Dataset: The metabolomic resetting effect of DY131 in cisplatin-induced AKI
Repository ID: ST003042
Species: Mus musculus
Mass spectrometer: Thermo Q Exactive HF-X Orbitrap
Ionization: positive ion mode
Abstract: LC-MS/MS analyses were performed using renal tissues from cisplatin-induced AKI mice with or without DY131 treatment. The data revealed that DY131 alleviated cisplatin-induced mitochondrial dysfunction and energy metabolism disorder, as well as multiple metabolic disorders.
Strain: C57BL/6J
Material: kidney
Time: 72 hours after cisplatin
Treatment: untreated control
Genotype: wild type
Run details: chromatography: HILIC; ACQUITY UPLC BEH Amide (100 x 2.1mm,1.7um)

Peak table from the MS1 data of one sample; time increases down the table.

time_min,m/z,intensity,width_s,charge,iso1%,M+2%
0.99,627.5,1.9e5,22,-,-,-
1.01,79.0,3.3e5,4,-,-,-
1.01,864.6,3.1e5,13,-,-,-
1.01,623.5,2.0e5,4,-,-,-
1.02,97.0,2.4e5,14,-,-,-
1.02,140.1,2.3e5,6,-,-,-
1.02,99.1,1.6e5,28,-,-,-
1.07,140.1,2.0e5,5,-,-,-
1.08,777.6,3.1e5,17,-,-,-
1.08,858.6,1.6e5,10,-,-,-
1.11,878.6,1.2e5,16,-,-,-
1.13,245.1,1.2e5,12,-,-,-
1.14,157.1,1.9e5,7,-,-,-
1.16,779.6,3.6e5,22,-,-,-
1.16,81.0,1.0e5,41,-,-,-
1.19,138.1,1.3e5,11,-,-,-
1.19,206.1,1.3e5,32,-,-,-
1.20,88.1,1.9e5,13,-,-,-
1.20,94.1,1.1e5,13,-,-,-
1.22,856.6,2.2e5,19,-,-,-
1.22,706.5,1.7e5,23,-,-,-
1.22,212.2,1.2e5,47,-,-,-
1.22,199.2,7.2e4,5,-,-,-
1.23,74.1,3.2e5,42,-,-,-
1.25,97.0,2.5e5,10,-,-,-
1.25,99.1,1.7e5,11,-,-,-
1.26,854.6,3.6e5,23,1,61,-
1.26,98.1,7.7e4,14,-,-,-
1.28,112.1,3.2e5,40,-,-,-
1.28,140.1,1.9e5,10,-,-,-
1.28,142.1,7.0e4,5,-,-,-
1.29,94.1,1.0e5,10,-,-,-
1.29,274.2,9.1e4,4,-,-,-
1.29,197.1,4.9e4,5,-,-,-
1.31,97.0,2.8e5,4,-,-,-
1.31,720.6,1.0e5,7,-,-,-
1.31,224.1,7.6e4,11,-,-,-
1.32,85.1,1.5e5,6,-,-,-
1.32,865.6,8.3e4,6,-,-,-
1.34,857.6,9.2e4,8,-,-,-
1.35,770.6,2.5e5,15,-,-,-
1.35,304.3,1.3e5,9,-,-,-
1.35,127.1,1.3e5,14,-,-,-
1.35,175.1,6.9e4,8,-,-,-
1.37,97.0,2.8e5,5,-,-,-
1.37,140.1,2.2e5,8,-,-,-
1.38,90.1,1.3e5,30,-,-,-
1.38,199.1,6.0e4,8,-,-,-
1.41,177.1,2.5e5,8,-,-,-
1.43,116.1,1.5e5,5,-,-,-
1.43,138.1,9.6e4,6,-,-,-
1.44,385.3,9.5e4,23,-,-,-
1.47,751.5,2.0e5,7,-,-,-
1.47,738.5,1.6e5,7,-,-,-
1.47,168.1,1.4e5,9,-,-,-
1.47,860.6,7.2e4,8,-,-,-
1.49,508.3,5.6e4,9,-,-,-
1.50,144.1,3.6e5,10,-,-,-
1.50,185.1,9.0e4,5,-,-,-
1.52,80.0,8.3e4,12,-,-,-
1.53,83.1,3.4e5,18,-,-,-
1.55,837.6,3.6e5,7,-,-,-
1.55,777.6,2.5e5,13,-,-,-
1.55,142.1,8.2e4,37,-,-,-
1.56,97.0,2.3e5,19,-,-,-
1.58,171.1,1.9e5,61,-,-,-
1.58,195.1,1.2e5,11,-,-,-
1.59,83.1,2.8e5,4,-,-,-
1.61,96.1,6.3e4,26,-,-,-
1.61,82.0,5.4e4,16,-,-,-
1.62,139.1,7.8e4,6,-,-,-
1.65,94.1,1.4e5,24,-,-,-
1.67,162.1,1.2e5,14,-,-,-
1.67,359.1,9.4e4,6,-,-,-
1.67,151.1,7.6e4,7,-,-,-
1.68,385.3,7.3e4,10,-,-,-
1.70,140.1,2.9e5,16,-,-,-
1.70,198.1,1.2e5,22,-,-,-
1.71,83.1,3.3e5,35,-,-,-
1.71,101.1,3.1e5,5,-,-,-
1.71,219.2,9.4e4,4,-,-,-
1.73,172.1,2.2e5,7,-,-,-
1.73,296.1,1.9e5,10,-,-,-
1.73,288.3,6.0e4,9,-,-,-
1.76,150.1,2.1e5,11,-,-,-
1.77,256.3,2.8e5,17,-,-,-
1.77,90.1,1.6e5,23,-,-,-
1.77,89.1,9.1e4,30,-,-,-
1.77,224.1,5.5e4,11,-,-,-
1.80,139.1,6.7e4,9,-,-,-
1.82,837.6,3.5e5,17,-,-,-
1.82,97.0,2.0e5,24,-,-,-
1.82,180.1,5.1e4,8,-,-,-
1.83,371.2,2.3e5,7,-,-,-
1.83,206.1,9.2e4,33,-,-,-
1.85,154.1,1.1e5,6,-,-,-
1.87,74.1,2.8e5,13,-,-,-
1.87,116.1,8.5e4,10,-,-,-
1.88,120.1,1.1e5,41,-,-,-
1.88,242.1,1.0e5,9,-,-,-
1.88,80.0,5.5e4,7,-,-,-
1.90,337.1,6.7e4,15,-,-,-
1.90,722.5,6.5e4,8,-,-,-
1.93,168.1,7.1e4,12,-,-,-
1.94,132.1,8.4e4,20,-,-,-
1.94,143.1,5.5e4,10,-,-,-
1.96,751.5,1.6e5,36,-,-,-
1.96,600.5,7.6e4,14,-,-,-
1.97,752.6,2.7e5,65,-,-,-
1.97,627.5,2.5e5,27,-,-,-
1.97,140.1,2.4e5,13,-,-,-
1.97,730.5,1.2e5,7,-,-,-
1.97,207.1,9.0e4,39,-,-,-
1.97,707.5,6.9e4,6,-,-,-
2.00,95.1,1.1e5,51,-,-,-
2.00,226.2,9.2e4,13,-,-,-
2.02,113.1,2.1e5,14,-,-,-
2.02,81.0,9.2e4,32,-,-,-
2.05,194.1,1.1e5,36,-,-,-
2.06,244.3,1.6e5,3,-,-,-
2.06,628.5,1.0e5,27,-,-,-
2.06,160.1,6.5e4,12,-,-,-
2.08,241.0,7.3e4,8,-,-,-
2.11,779.6,2.1e5,12,-,-,-
2.11,838.6,1.2e5,10,-,-,-
2.11,118.1,9.9e4,11,-,-,-
2.11,75.6,5.0e4,8,-,-,-
2.14,181.0,2.9e5,18,-,-,-
2.14,166.0,1.5e5,15,-,-,-
2.14,625.5,1.3e5,44,-,-,-
2.14,158.1,6.3e4,10,-,-,-
2.14,224.1,4.5e4,7,-,-,-
2.15,236.1,6.4e4,34,-,-,-
2.15,139.1,6.0e4,7,-,-,-
2.17,140.1,2.3e5,8,-,-,-
2.17,89.1,1.1e5,36,-,-,-
2.18,97.0,2.0e5,12,-,-,-
2.18,302.3,1.8e5,3,-,-,-
2.18,626.5,6.9e4,7,-,-,-
2.18,152.1,4.5e4,5,-,-,-
2.20,167.1,3.6e5,10,-,-,-
2.20,623.5,1.3e5,41,-,-,-
2.20,232.1,1.1e5,24,-,-,-
2.23,754.5,1.2e5,8,-,-,-
2.23,726.5,1.1e5,8,-,-,-
2.23,719.6,7.8e4,7,-,-,-
2.24,147.0,3.3e5,52,-,-,-
2.24,86.1,2.8e5,32,-,-,-
2.24,773.6,1.5e5,29,-,-,-
2.26,599.5,2.4e5,35,-,-,-
2.26,251.1,8.3e4,9,-,-,-
2.26,211.1,5.6e4,6,-,-,-
2.27,83.1,2.8e5,5,-,-,-
2.29,244.1,1.7e5,10,-,-,-
2.29,628.5,1.0e5,8,-,-,-
2.30,84.1,3.5e5,9,-,-,-
2.30,142.1,1.0e5,12,-,-,-
2.30,269.2,7.2e4,25,-,-,-
2.32,208.2,2.5e5,61,-,-,-
2.32,600.5,1.0e5,25,-,-,-
2.32,700.5,6.6e4,12,-,-,-
2.33,90.1,1.9e5,19,-,-,-
2.35,83.1,2.7e5,5,-,-,-
2.35,177.1,2.6e5,4,-,-,-
2.35,754.5,1.5e5,14,-,-,-
2.35,118.1,7.6e4,5,-,-,-
2.35,139.1,6.0e4,24,-,-,-
2.36,140.1,2.8e5,21,-,-,-
2.36,718.6,2.1e5,25,-,-,-
2.36,211.1,1.7e5,11,-,-,-
2.36,152.1,7.0e4,20,-,-,-
2.36,286.1,5.9e4,8,-,-,-
2.38,731.5,1.3e5,13,-,-,-
2.39,398.8,4.4e4,9,-,-,-
2.41,175.1,6.3e4,4,-,-,-
2.42,730.5,3.5e5,24,-,-,-
2.42,822.6,6.5e4,5,-,-,-
2.42,758.2,6.4e4,8,-,-,-
2.42,179.1,4.8e4,6,-,-,-
2.42,183.1,4.4e4,9,-,-,-
2.44,83.1,3.2e5,5,-,-,-
2.44,212.1,2.4e5,8,-,-,-
2.44,81.0,7.9e4,6,-,-,-
2.44,220.1,4.8e4,13,-,-,-
2.44,148.1,4.3e4,6,-,-,-
2.46,171.1,1.7e5,39,-,-,-
2.46,719.6,9.0e4,11,-,-,-
2.46,704.5,8.3e4,18,-,-,-
2.47,743.5,1.9e5,15,-,-,-
2.47,100.1,1.6e5,34,-,-,-
2.47,85.1,8.3e4,15,-,-,-
2.47,260.1,7.5e4,15,-,-,-
2.47,821.6,6.9e4,13,-,-,-
2.47,116.1,6.5e4,17,-,-,-
2.49,708.5,8.9e4,10,-,-,-
2.49,98.1,8.7e4,68,-,-,-
2.50,150.1,3.1e5,6,-,-,-
2.50,235.1,1.4e5,10,-,-,-
2.50,194.2,1.2e5,18,-,-,-
2.50,132.1,9.6e4,6,-,-,-
2.50,185.1,5.7e4,13,-,-,-
2.52,720.6,3.6e5,25,1,55,-
2.52,120.1,1.8e5,24,-,-,-
2.52,303.1,8.1e4,16,-,-,-
2.52,252.1,4.3e4,14,-,-,-
2.52,149.0,3.7e4,8,-,-,-
2.53,285.1,3.3e5,27,-,-,-
2.53,143.1,1.2e5,17,-,-,-
2.53,258.1,8.1e4,8,-,-,-
2.53,337.1,7.2e4,20,-,-,-
2.53,187.1,6.6e4,18,-,-,-
2.53,575.5,6.4e4,15,-,-,-
2.53,155.1,6.3e4,19,-,-,-
2.55,208.2,3.1e5,17,1,16,-
2.55,162.1,1.8e5,25,-,-,-
2.55,340.1,1.6e5,31,-,-,-
2.55,717.5,1.5e5,29,-,-,-
2.55,160.1,1.4e5,17,-,-,-
2.55,206.1,1.1e5,14,-,-,-
2.55,173.1,9.2e4,7,-,-,-
2.55,81.0,8.1e4,11,-,-,-
2.55,186.1,7.9e4,10,-,-,-
2.55,158.1,4.4e4,16,-,-,-
2.55,179.1,3.6e4,4,-,-,-
2.55,168.1,3.1e4,5,-,-,-
2.56,126.1,3.5e5,80,-,-,-
2.56,97.0,2.6e5,21,-,-,-
2.56,99.1,2.5e5,83,-,-,-
2.56,326.1,2.1e5,18,-,-,-
2.56,96.1,1.1e5,12,-,-,-
2.56,692.6,1.1e5,24,-,-,-
2.56,180.1,7.4e4,14,-,-,-
2.56,145.1,7.2e4,6,-,-,-
2.56,310.2,6.7e4,11,-,-,-
2.56,196.0,5.4e4,22,-,-,-
2.56,224.1,4.1e4,9,-,-,-
2.56,267.1,3.5e4,5,-,-,-
2.58,83.1,3.3e5,17,-,-,-
2.58,253.1,1.9e5,8,-,-,-
2.58,288.3,1.6e5,21,-,-,-
2.58,247.1,1.5e5,15,-,-,-
2.58,237.2,8.5e4,14,-,-,-
2.58,256.1,7.5e4,20,-,-,-
2.58,115.1,7.1e4,7,-,-,-
2.58,157.1,4.4e4,4,-,-,-
2.59,140.1,2.6e5,6,-,-,-
2.59,169.1,2.2e5,27,-,-,-
2.59,159.1,1.2e5,19,-,-,-
2.59,325.1,6.0e4,8,-,-,-
2.59,464.3,4.0e4,5,-,-,-
2.61,165.1,3.1e5,16,-,-,-
2.61,138.1,1.8e5,28,-,-,-
2.61,178.1,1.2e5,14,-,-,-
2.61,141.1,7.9e4,36,-,-,-
2.61,313.3,6.3e4,10,-,-,-
2.61,202.1,4.6e4,11,-,-,-
2.62,74.1,2.1e5,10,-,-,-
2.62,283.1,1.6e5,6,-,-,-
2.62,863.6,1.2e5,5,-,-,-
2.62,88.1,1.0e5,14,-,-,-
2.62,240.1,5.7e4,7,-,-,-
2.64,154.1,3.4e5,7,-,-,-
2.64,290.1,1.4e5,7,-,-,-
2.64,390.3,9.4e4,5,-,-,-
2.64,200.0,8.9e4,8,-,-,-
2.64,199.2,7.3e4,31,-,-,-
2.64,249.0,4.1e4,4,-,-,-
2.65,129.1,2.8e5,19,-,-,-
2.65,193.1,1.8e5,10,-,-,-
2.65,557.3,8.6e4,5,-,-,-
2.67,368.4,2.2e5,7,1,29,-
2.68,385.3,3.6e5,9,-,-,-
2.68,366.3,2.6e5,6,-,-,-
2.70,342.3,1.1e5,5,-,-,-
2.71,508.3,2.2e5,7,-,-,-
2.74,139.0,2.0e5,4,-,-,-
2.79,93.4,1.3e5,8,-,-,-
2.80,256.3,2.9e5,20,-,-,-
2.82,90.1,2.4e5,14,-,-,-
2.85,702.5,3.1e5,6,-,-,-
2.89,89.1,1.1e5,11,-,-,-
2.91,86.1,2.1e5,14,-,-,-
2.92,575.5,3.1e5,4,-,-,-
2.94,141.1,7.8e4,5,-,-,-
2.95,199.0,2.8e5,21,-,-,-
2.95,678.5,1.9e5,4,-,-,-
2.95,151.1,1.9e5,5,-,-,-
2.95,120.1,1.5e5,6,-,-,-
2.95,167.1,1.2e5,9,-,-,-
2.95,508.8,1.0e5,4,-,-,-
2.95,194.1,8.1e4,6,-,-,-
2.95,164.1,6.2e4,5,-,-,-
2.97,83.1,3.0e5,8,-,-,-
2.97,208.2,2.7e5,13,-,-,-
2.97,211.1,1.6e5,8,-,-,-
2.97,384.1,1.3e5,4,-,-,-
2.97,143.1,9.0e4,7,-,-,-
2.97,196.0,9.0e4,4,-,-,-
2.97,236.1,5.4e4,4,-,-,-
2.98,206.1,2.8e5,7,-,-,-
2.98,99.1,2.5e5,9,-,-,-
2.98,212.1,9.5e4,8,-,-,-
2.98,823.6,8.4e4,5,-,-,-
3.00,285.1,2.6e5,7,-,-,-
3.00,124.1,2.0e5,11,-,-,-
3.00,340.1,1.9e5,7,-,-,-
3.00,326.1,1.4e5,5,-,-,-
3.00,323.1,1.3e5,6,-,-,-
3.00,303.1,1.0e5,5,-,-,-
3.00,132.1,7.0e4,4,-,-,-
3.00,116.1,6.7e4,5,-,-,-
3.00,144.1,5.4e4,4,-,-,-
3.00,237.2,4.7e4,4,-,-,-
3.00,197.1,4.2e4,4,-,-,-
3.01,247.1,3.2e5,8,-,-,-
3.01,154.1,2.7e5,4,-,-,-
3.01,169.1,2.4e5,11,-,-,-
3.01,88.1,1.7e5,10,-,-,-
3.01,220.1,9.2e4,5,-,-,-
3.17,338.0,3.6e5,6,-,-,-
3.17,179.0,3.6e5,4,-,-,-
3.17,113.0,3.4e5,5,-,-,-
3.17,340.1,3.2e5,7,-,-,-
3.17,446.1,2.3e5,5,-,-,-
3.19,126.1,3.3e5,7,-,-,-
3.19,285.1,2.0e5,19,-,-,-
3.19,134.0,1.6e5,6,-,-,-
3.19,207.0,8.8e4,5,-,-,-
3.20,320.1,3.2e5,3,-,-,-
3.20,157.0,2.3e5,5,-,-,-
3.20,326.1,2.0e5,5,-,-,-
3.20,337.1,1.1e5,12,-,-,-
3.22,124.1,2.9e5,7,-,-,-
3.22,239.1,2.6e5,5,-,-,-
3.22,247.1,2.1e5,8,-,-,-
3.22,194.1,1.8e5,5,-,-,-
3.22,809.6,1.6e5,6,-,-,-
3.22,253.1,1.1e5,22,-,-,-
3.22,762.6,6.7e4,5,-,-,-
3.23,88.1,2.6e5,18,-,-,-
3.23,108.1,2.4e5,14,-,-,-
3.23,260.1,1.5e5,4,-,-,-
3.23,257.1,1.0e5,4,-,-,-
3.23,98.1,9.8e4,9,-,-,-
3.23,212.1,7.0e4,16,-,-,-
3.23,818.6,6.9e4,5,-,-,-
3.25,326.1,1.8e5,13,-,-,-
3.25,113.0,1.7e5,15,-,-,-
3.25,729.6,1.6e5,7,-,-,-
3.25,824.6,1.5e5,5,-,-,-
3.25,170.1,1.1e5,16,-,-,-
3.25,201.0,1.1e5,20,-,-,-
3.26,74.1,1.2e5,10,-,-,-
3.28,256.2,3.4e5,5,-,-,-
3.28,169.1,2.6e5,20,-,-,-
3.28,808.6,1.6e5,8,-,-,-
3.28,80.0,1.5e5,5,-,-,-
3.28,764.5,5.6e4,9,-,-,-
3.28,204.1,5.0e4,10,-,-,-
3.30,724.5,9.1e4,5,-,-,-
3.30,173.1,9.0e4,7,-,-,-
3.30,105.0,5.3e4,10,-,-,-
3.31,256.3,1.1e5,9,-,-,-
3.33,199.0,3.2e5,20,-,-,-
3.33,208.2,3.1e5,18,1,23,-
3.33,238.1,2.4e5,5,-,-,-
3.33,462.3,2.4e5,5,-,-,-
3.33,498.3,2.4e5,5,-,-,-
3.33,167.1,1.9e5,21,-,-,-
3.33,247.1,1.5e5,12,-,-,-
3.33,122.5,1.3e5,32,-,-,-
3.33,516.3,1.3e5,4,-,-,-
3.33,538.3,1.0e5,4,-,-,-
3.33,392.3,9.4e4,5,-,-,-
3.33,195.0,9.1e4,8,-,-,-
3.33,721.5,8.4e4,5,-,-,-
3.33,95.0,5.4e4,10,-,-,-
3.34,83.1,2.8e5,29,-,-,-
3.34,174.1,2.0e5,5,-,-,-
3.34,391.8,2.0e5,6,-,-,-
3.34,171.1,1.6e5,98,-,-,-
3.34,141.1,8.2e4,15,-,-,-
3.34,155.1,6.2e4,13,-,-,-
3.36,158.1,3.3e5,5,-,-,-
3.36,220.0,3.1e5,10,-,-,-
3.36,675.5,2.3e5,6,-,-,-
3.36,514.3,1.1e5,4,-,-,-
3.36,90.1,1.1e5,19,-,-,-
3.36,199.1,9.9e4,12,-,-,-
3.37,317.2,3.7e5,5,-,-,-
3.37,242.1,2.2e5,9,-,-,-
3.37,225.0,8.2e4,14,-,-,-
3.37,237.2,7.7e4,25,-,-,-
3.39,799.7,3.1e5,5,1,57,-
3.39,580.4,1.2e5,7,-,-,-
3.39,324.1,7.3e4,5,-,-,-
3.40,198.1,2.6e5,5,-,-,-
3.40,214.1,1.4e5,23,-,-,-
3.40,116.1,8.8e4,22,-,-,-
3.40,118.1,7.7e4,8,-,-,-
